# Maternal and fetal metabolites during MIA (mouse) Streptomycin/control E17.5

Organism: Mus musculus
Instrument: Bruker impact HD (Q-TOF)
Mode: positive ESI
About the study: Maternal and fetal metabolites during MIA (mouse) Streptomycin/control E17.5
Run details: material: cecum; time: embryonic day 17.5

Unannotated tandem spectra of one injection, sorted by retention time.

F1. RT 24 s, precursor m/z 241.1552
above 70% of base peak: m/z 241.1552
10-30%: m/z 140.0344
below 10%: m/z 81.0336	84.0825	95.0704	112.0502	114.0608	117.0879	121.0828	122.0241	122.0633	125.0681	126.0588	133.0637	150.0870	162.0461	165.0535	167.0180	175.0200	175.1207	176.1185	181.1293	183.1130	187.0658	188.9214	190.9714	195.0270	196.0993	196.1315	199.9951	205.1361	219.0072	220.1140	222.1080	223.0810	223.1102

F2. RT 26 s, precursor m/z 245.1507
above 70% of base peak: m/z 245.1517
10-30%: m/z 112.0507	130.0905	228.0496
below 10%: m/z 86.0948	100.0727	110.0251	113.0366	114.0646	118.0578	118.0849	124.0427	128.0722	130.0483	139.0556	139.0959	140.0723	143.0199	155.1149	169.0353	183.0674	183.1056	186.0524	186.1028	186.1286	187.0374	192.9996	193.0696	200.1303	223.0444	228.1194	229.1184	230.0506	235.0150	239.0098	241.0115

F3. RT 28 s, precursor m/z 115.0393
above 70% of base peak: m/z 115.0406
10-30%: m/z 85.0295	87.0429	88.0490

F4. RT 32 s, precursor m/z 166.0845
above 70% of base peak: m/z 120.0817
10-30%: m/z 123.0416
below 10%: m/z 84.0789	86.0919	95.0496	103.0740	103.9916	107.0476	114.0257	118.9477	119.0484	120.9459	121.0291	124.0504	125.9852	126.9718	130.0856	131.0479	144.0037	147.0423	147.1118	148.0549	149.0591	149.0805	150.0378	151.0904	158.9941	162.0069

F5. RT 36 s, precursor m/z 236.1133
above 70% of base peak: m/z 126.0542	204.0839
30-70%: m/z 236.1113
10-30%: m/z 101.0729	110.0739	123.0481	127.0402	144.0652	146.0602	168.0083	168.0356	173.0242	186.0760	189.0395	206.9710	222.0961
below 10%: m/z 81.0310	95.0630	97.0278	137.0704	150.0545	164.0292	175.0987	176.0426	181.0821	190.0571	195.0747	195.1249	199.1502	205.0886	217.0586	217.1132	220.0560

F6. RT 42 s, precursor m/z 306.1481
above 70% of base peak: m/z 306.1463
30-70%: m/z 129.0993	132.0863	304.1417
10-30%: m/z 84.0810	90.0527	101.0613	113.0612	125.0485	133.0832	148.0631	148.9909	157.0992	158.0898	173.1280	179.0749	185.1015	186.9295	201.1256	203.1098	205.0977	217.1329	220.0220	231.1249	241.0995	242.1085	253.0661	259.1081	260.1012	260.1493	261.2647	262.1349	285.0573	286.1371	287.0708	288.8070

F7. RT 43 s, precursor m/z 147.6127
above 70% of base peak: m/z 107.0494
30-70%: m/z 129.1375
10-30%: m/z 84.0823	112.1138	121.0652	139.0980
below 10%: m/z 85.0665	100.0753	100.9578	103.0529	129.1021	130.0696	130.1359	142.0276	145.0285

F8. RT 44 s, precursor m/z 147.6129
above 70% of base peak: m/z 107.0492
below 10%: m/z 75.0917	84.0446	84.0830	85.0881	103.0348	108.0524	108.8661	109.0551	112.1120	113.1089	121.0665	124.0742	125.0231	129.1170	129.1371	130.0528	130.1423	139.0995

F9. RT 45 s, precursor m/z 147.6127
above 70% of base peak: m/z 107.0489
10-30%: m/z 112.1121	139.0989
below 10%: m/z 75.0914	77.0411	79.0545	84.0458	84.0819	85.0814	95.0491	100.0619	100.0746	101.0624	106.9297	108.0516	109.0604	121.0643	129.1412	130.0515	131.1449

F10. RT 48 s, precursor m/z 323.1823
above 70% of base peak: m/z 127.0861	264.1349	323.1812
10-30%: m/z 110.0686	120.0804	146.0612	150.0581	166.0868	176.0706	219.0687	238.1565	265.1398
below 10%: m/z 84.0835	100.0182	102.0533	147.0553	162.0115	164.0247	175.0921	179.0696	181.0547	184.1123	197.0396	216.7544	236.1270	256.0706	257.0363	261.1280	266.1690	278.1298	280.0926	281.1591	290.0907	300.2922	316.7856	321.1479

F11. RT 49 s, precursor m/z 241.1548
above 70% of base peak: m/z 241.1552
below 10%: m/z 100.0779	102.0513	103.0378	108.0439	110.0723	120.0547	120.0770	122.0589	125.0674	127.0451	128.0699	137.0766	143.0807	147.0394	148.0427	150.0197	159.0924	162.0521	171.0120	174.0224	177.0573	191.1107	194.1027	196.0965	197.1292	207.0441	207.1103	210.1062	212.1511	217.0828	224.0989	227.0577	228.0718	233.1156	235.1252

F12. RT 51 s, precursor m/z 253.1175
above 70% of base peak: m/z 137.0451
10-30%: m/z 182.0812	253.1173
below 10%: m/z 86.0984	117.0539	118.0740	120.0810	121.0536	129.1161	135.0429	136.0736	137.0165	137.0758	138.0477	138.0957	139.0473	147.1161	158.0919	161.0697	165.0520	170.0833	173.7903	175.1187	193.0769	201.1224	206.0157	207.1143	210.0751	210.1263	212.1352	220.1073	224.9965	228.1357	234.0582	236.1296	246.1313

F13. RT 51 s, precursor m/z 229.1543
above 70% of base peak: m/z 229.1544
10-30%: m/z 86.0964	133.0337	175.1205	182.0452	211.1090
below 10%: m/z 85.0853	88.0267	96.0837	111.0556	127.0856	128.1117	129.1001	131.0706	132.0914	142.0869	142.1042	143.0819	143.1190	145.9244	149.0761	153.9435	154.0550	165.0964	168.7903	183.0843	184.0963	186.9762	188.1158	207.0508	211.1389	213.1044	213.1380	213.1620	213.7947	219.1072

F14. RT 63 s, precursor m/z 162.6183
above 70% of base peak: m/z 137.0591
30-70%: m/z 146.1636
10-30%: m/z 100.0786	129.1377	154.1047
below 10%: m/z 84.0814	85.0646	88.0740	110.0725	111.0519	112.0873	112.1070	117.0877	122.0380	130.1371	138.0600	139.0653	146.1232	147.0418	147.1670	150.0539	152.0687	155.1184

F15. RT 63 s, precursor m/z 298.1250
above 70% of base peak: m/z 166.0704
30-70%: m/z 234.1090	280.1229
10-30%: m/z 81.0312	120.0796	138.0541	140.0607	147.0388	152.0581	152.0890	167.9844	195.0350	214.0827	227.1405	233.0572	262.1128	265.9857	298.1276
below 10%: m/z 110.0520	121.0685	122.0634	147.9850	149.1354	152.0417	153.0494	154.0416	163.0645	164.0715	168.0250	175.0794	176.0806	182.0244	188.0594	192.0673	234.9750	288.1590

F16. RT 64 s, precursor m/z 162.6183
above 70% of base peak: m/z 137.0586
30-70%: m/z 146.1674
10-30%: m/z 129.1413	138.0665
below 10%: m/z 75.0934	84.9618	98.0587	100.0749	112.1103	122.0356	131.0322	137.1269	139.0966	145.0158	154.1090

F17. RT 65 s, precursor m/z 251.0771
above 70% of base peak: m/z 137.0472
10-30%: m/z 121.0539	189.1281
below 10%: m/z 96.0431	97.0318	104.0553	107.0492	110.0244	110.0703	126.0962	136.0644	136.9663	143.1131	148.1137	151.0549	175.0429	175.1172	183.1455	184.1185	188.0724	191.0301	195.0701	199.1475	204.0964	217.0680	220.1241	222.1016	226.1505	232.0313	232.0620	232.1191	233.0697	233.1048	235.0046	239.0512	244.1152

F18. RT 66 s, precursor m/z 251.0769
above 70% of base peak: m/z 137.0462
10-30%: m/z 86.0981	136.0609
below 10%: m/z 85.0607	110.0704	112.0900	115.0866	116.0622	121.0256	122.0257	129.1020	130.0872	132.0101	141.0988	147.0910	152.0461	166.0882	176.0721	176.1337	185.0426	189.0773	190.0644	202.0890	204.0753	205.0998	210.1643	219.9901	231.9980	232.1004	233.1384	240.1315	244.1203	244.1698

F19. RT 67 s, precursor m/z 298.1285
above 70% of base peak: m/z 280.1220
30-70%: m/z 298.1269
10-30%: m/z 81.0328	120.0795	131.0559	133.0513	152.0610	192.0327	216.1029	221.0527	232.0541	234.1082	248.1215	262.1163	263.0546	296.1218	296.1854
below 10%: m/z 84.0798	86.0951	100.0722	130.0737	132.0802	156.0763	175.1108	176.0911	201.0919	201.1188	206.0862	221.0852	235.1135	236.0969	249.0855	249.1241	256.1194	289.1663	290.1246

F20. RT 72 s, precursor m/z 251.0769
above 70% of base peak: m/z 137.0454
30-70%: m/z 166.0881
10-30%: m/z 84.0837	86.0948	116.0714	120.0802	121.0844	129.1019	138.0484	148.1162	168.0524	206.1161	234.1257	235.1439
below 10%: m/z 85.0671	97.0318	130.0855	139.0452	175.1199	177.1442	180.1545	190.0633	200.0832	201.1159	207.1094	233.1220	235.1045	236.1298	248.1588

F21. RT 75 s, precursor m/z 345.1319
above 70% of base peak: m/z 345.1317
10-30%: m/z 86.0969	167.0713	216.0992	284.1147	302.1304	327.1189	343.1931
below 10%: m/z 84.0465	84.0811	116.0710	120.0787	126.0655	129.0669	132.0469	133.0524	136.0786	147.1118	151.0574	157.1375	185.1689	199.0723	199.1173	201.1236	202.0953	213.1568	217.0901	230.1103	231.0999	256.0965	259.1201	285.1572	289.1303	327.1494	328.1148	343.1288

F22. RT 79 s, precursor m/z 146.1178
above 70% of base peak: m/z 146.1184
30-70%: m/z 86.0978	118.0651
below 10%: m/z 80.9939	84.0827	85.9716	102.0911	121.9641	122.0209	129.0690	129.1054	130.0851

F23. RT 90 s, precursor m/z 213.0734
above 70% of base peak: m/z 213.0770
10-30%: m/z 86.0991
below 10%: m/z 84.0803	84.9603	92.0514	95.0857	110.0727	112.0307	124.0932	136.0746	137.0582	143.9918	144.9986	147.0423	148.0481	150.0941	153.0692	156.8091	159.0919	166.0672	166.0820	170.1079	174.1035	176.1015	181.0816	184.1006	186.0438	187.1495	188.0615	189.1152	194.0620	195.1151	196.1017	201.0452	204.0558	204.1272

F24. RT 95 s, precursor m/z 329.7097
above 70% of base peak: m/z 328.1891
30-70%: m/z 86.0980	129.1036	130.0850	147.1125	175.1202	185.1649	215.1392	229.1572	282.1796	329.7093
10-30%: m/z 102.0567	110.0709	151.0865	155.0838	156.0732	159.0832	162.1219	166.0567	173.0912	185.1313	199.1034	199.1847	202.1145	209.0937	221.1360	255.1424	269.1353	274.0518	283.1805	314.1356	314.1902	316.1644	321.6941	328.0934	328.1390

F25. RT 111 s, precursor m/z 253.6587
above 70% of base peak: m/z 120.0790
30-70%: m/z 86.0998
10-30%: m/z 84.0828	110.0746	121.0840	137.0750	157.1302	167.0750	175.1165	185.1287	210.1042	211.1381	229.1421	230.1165	237.1461	252.1227	252.1546
below 10%: m/z 86.0589	86.0837	112.0859	123.1189	158.0933	164.0927	170.0721	171.0911	172.1004	174.0175	175.0963	193.1337	218.0936	234.1155	236.1574	242.1316

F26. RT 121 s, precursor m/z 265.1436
above 70% of base peak: m/z 265.1429
10-30%: m/z 95.0469	120.0834	121.0332	135.0797	137.0876	147.0789	159.1144	165.0945	172.0886	175.0776	175.1087	201.1272	203.1033	217.1261	219.1391	247.1326
below 10%: m/z 86.0960	107.0514	119.0866	121.0623	129.0709	131.0886	133.0660	140.0754	145.0649	145.0990	173.0964	173.1390	174.1387	185.0954	185.1298	187.1118	189.1287	204.1377	211.1079

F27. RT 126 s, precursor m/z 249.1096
above 70% of base peak: m/z 249.1083
10-30%: m/z 104.0568	112.0856	120.0466	120.0817	155.1201	170.1271	181.0702	186.1253	195.0340	209.0913	219.0758	219.1407	220.0946	225.0895	225.1471	230.1258	237.0791
below 10%: m/z 77.0395	86.0968	118.0867	145.0995	146.0594	165.0764	166.0811	177.0197	178.0300	182.0887	183.0791	184.1309	188.0853	191.1482	206.0815	229.2003	230.0911	238.1005

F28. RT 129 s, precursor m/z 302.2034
above 70% of base peak: m/z 143.1174	171.1131
30-70%: m/z 86.0963	302.2011
10-30%: m/z 132.1011	142.1230	263.1371	267.1577
below 10%: m/z 87.1004	116.0717	120.0823	129.1025	130.0860	144.1183	157.1372	162.0629	170.0822	172.1165	175.1222	180.1025	189.1213	213.1593	221.0930	228.0964	228.1429	229.1297	244.0099	249.1491	254.1707	255.1205	275.1147	280.0149	283.1169	287.1010	300.1342	300.1751

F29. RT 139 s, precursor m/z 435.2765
above 70% of base peak: m/z 187.1451	215.1391
30-70%: m/z 86.0965	155.0802	226.1186	328.2237	435.2749
10-30%: m/z 120.0824	129.1028	147.1113	204.1353	216.1448	339.2067	433.2409
below 10%: m/z 127.0904	136.0772	142.1229	166.0854	173.1255	195.1485	197.1295	213.1570	223.1036	225.1301	237.1199	251.0661	263.1362	272.1730	317.2177	319.1951	325.1683	333.1558	368.2367	431.2003	433.1639	433.2082

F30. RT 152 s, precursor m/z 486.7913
above 70% of base peak: m/z 86.0979	120.0811	486.7945
30-70%: m/z 129.1009	130.0905	136.0752	227.1791	477.7834	484.1999	484.2519	484.2970	485.2272
10-30%: m/z 84.0779	101.0737	140.0746	158.0813	166.0845	167.0809	169.1300	175.1212	185.1642	212.0973	213.1602	233.1661	256.1669	266.1173	294.1743	328.2240	329.1383	354.1316	358.1839	416.2029	464.7221	478.2868	481.8110	484.7575

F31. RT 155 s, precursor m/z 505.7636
above 70% of base peak: m/z 120.0803
30-70%: m/z 86.0965	159.0901	173.1299	243.1338	261.1455	423.1579	504.2509	505.7590
10-30%: m/z 102.0564	121.0842	130.0833	135.0431	183.1501	199.1049	201.0846	215.1373	217.1329	227.1727	249.1183	253.0867	297.1092	298.1438	300.1930	309.1663	313.1646	316.1480	325.1000	373.2097	374.1819	405.1140	436.2007	490.1404	490.2432	503.3209	504.1159

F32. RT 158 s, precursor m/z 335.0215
above 70% of base peak: m/z 255.0652	335.0214
below 10%: m/z 83.0527	84.0782	107.0520	120.0822	121.0818	129.1051	132.1027	133.1039	137.0226	142.0832	149.0570	166.0881	175.0623	181.0666	197.0602	199.0777	199.1328	200.0772	206.0815	217.1166	220.0627	227.0690	237.0588	254.0538	256.0659	257.0675	263.1388	281.1757	316.1844	326.6961	333.0997	333.1354	333.1766	333.2096

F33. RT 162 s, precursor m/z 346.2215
above 70% of base peak: m/z 86.0947	344.2215
30-70%: m/z 119.0889	120.0795
10-30%: m/z 88.0450	115.0849	116.0678	133.0624	137.0597	143.1169	147.1141	157.1012	164.0707	192.0339	213.1590	218.0634	221.0846	249.0560	271.1463	291.1248	292.0767	309.1116	315.1532	318.1427	325.8169	326.1603	326.1988	327.1003	327.1622	328.1322	328.1782	329.1348	329.2179	344.1497	344.6777	346.2177

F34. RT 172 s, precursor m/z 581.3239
above 70% of base peak: m/z 213.1600	581.3280
30-70%: m/z 86.0973	185.1667
10-30%: m/z 129.1016	133.0631	136.0737	158.0927	166.0905	185.1287	188.0745	199.1875	263.1392	284.1316	312.2326	344.6853	475.2877	578.2753	578.3531	579.2676	579.3102
below 10%: m/z 160.0712	167.0723	175.1229	187.0760	201.1267	210.1586	215.1392	231.0966	256.1439	344.1807	458.2263	475.2401	489.7366	525.2843	579.2017

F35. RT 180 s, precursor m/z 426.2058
above 70% of base peak: m/z 180.1019
30-70%: m/z 305.1862
10-30%: m/z 181.1039
below 10%: m/z 80.0501	86.0968	95.0526	115.0501	126.0941	129.1041	131.0526	137.0590	162.0875	167.0687	175.0768	175.1219	187.0870	193.0856	209.0789	215.1043	232.1233	235.0776	235.0992	241.1161	250.1091	276.2006	281.1171	283.0607	306.1862	353.0830	353.6642	371.1564	389.1625	407.2241	424.1911	424.2577	424.6540

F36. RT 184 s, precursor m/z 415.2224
above 70% of base peak: m/z 415.2232
10-30%: m/z 137.0597	220.1319	250.1436	267.1689	413.2468
below 10%: m/z 86.0981	107.9134	120.0752	124.0757	149.0565	166.0876	177.1068	181.0857	188.0503	201.1192	219.1642	237.1503	251.1442	268.1750	283.1026	304.0651	333.1343	336.6818	337.0483	354.6512	358.0741	366.1780	371.1252	380.2915	382.6709	395.1985	397.2284	412.8935	413.1217	413.3002

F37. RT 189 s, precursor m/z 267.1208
above 70% of base peak: m/z 267.1214
10-30%: m/z 86.0986	133.1039	170.0301	173.1394	209.1005	220.0691	239.1443	246.9828
below 10%: m/z 106.0700	107.0483	107.0830	123.0813	135.1160	150.0582	156.0753	159.1103	163.0379	168.0764	175.1522	176.1086	193.0298	194.1277	202.0936	203.1426	215.1014	220.1325	221.1309	228.9621	229.1661	231.1379	233.0498	243.0304	248.1299	249.1467	252.1257

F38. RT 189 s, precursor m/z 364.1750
above 70% of base peak: m/z 133.0640	209.0783
30-70%: m/z 311.1282	329.1148	345.1334
10-30%: m/z 131.0861	134.0687	146.0583	180.1056	188.0754	191.0717	191.1467	194.0777	209.1142	219.1386	233.1672	235.0716	235.0950	245.1259	251.1308	259.0803	269.1886	273.1923	275.1367	287.2012	291.1914	309.2039	326.1960	329.7432	337.1083	338.1070	345.2210	347.1704	354.1383	362.1357	362.2242

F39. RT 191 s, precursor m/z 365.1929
above 70% of base peak: m/z 365.1909
30-70%: m/z 209.0794	329.1146	330.1191
10-30%: m/z 80.0491	86.0970	130.0849	146.1201	147.1150	161.0737	171.0791	175.1100	177.1184	201.1197	207.0425	219.0936	220.1068	221.1275	246.0953	254.1537	259.0833	269.1870	271.0615	279.1139	285.1325	288.2191	302.1791	319.1801	327.2484	337.1016	338.1183	345.1299	346.1306	351.0156	363.1694	363.2247

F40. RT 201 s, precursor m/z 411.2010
above 70% of base peak: m/z 235.0607	291.1199
10-30%: m/z 86.0972	167.0714	181.0132	187.0722	221.0790	229.0131	236.0647	253.0744	275.1259	292.1283	327.1535	375.1849	409.2390	411.2012
below 10%: m/z 83.0480	142.0698	166.0604	168.0882	175.1413	177.0868	179.1068	185.0984	199.1103	209.1050	217.0540	228.0342	309.1324	330.2571	332.2286	367.2032	375.1229	391.1845	393.1862	409.1518
